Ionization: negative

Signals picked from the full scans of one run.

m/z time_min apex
177.864 7.28 7.1e0
102.932 7.28 6.5e0
250.945 7.30 1.6e1
190.891 7.31 1.0e1
246.939 7.33 1.4e1
246.860 7.33 1.3e1
100.935 7.33 1.2e1
102.951 7.35 1.1e1
319.757 7.35 9.1e0
390.809 7.35 4.1e0
248.945 7.36 1.6e1
145.904 7.36 1.3e1
148.902 7.36 1.1e1
137.006 7.38 8.1e0
264.808 7.38 6.1e0
112.984 7.40 6.1e0
102.948 7.45 1.5e1
243.863 7.45 8.1e0
357.724 7.45 3.0e0
401.807 7.52 8.1e0
307.784 7.52 6.1e0
143.901 7.53 2.0e1
112.986 7.53 5.1e0
188.893 7.55 8.1e0
318.763 7.55 6.1e0
101.967 7.55 5.1e0
532.741 7.55 5.1e0
144.900 7.57 1.7e1
214.825 7.57 7.0e0
305.794 7.58 8.9e0
302.788 7.62 1.0e1
189.887 7.62 6.1e0
247.937 7.62 6.1e0
186.930 7.64 4.1e0
145.901 7.65 1.6e1
250.942 7.67 1.2e1
190.889 7.67 1.2e1
244.852 7.67 7.1e0
144.895 7.70 2.1e1
134.896 7.70 8.1e0
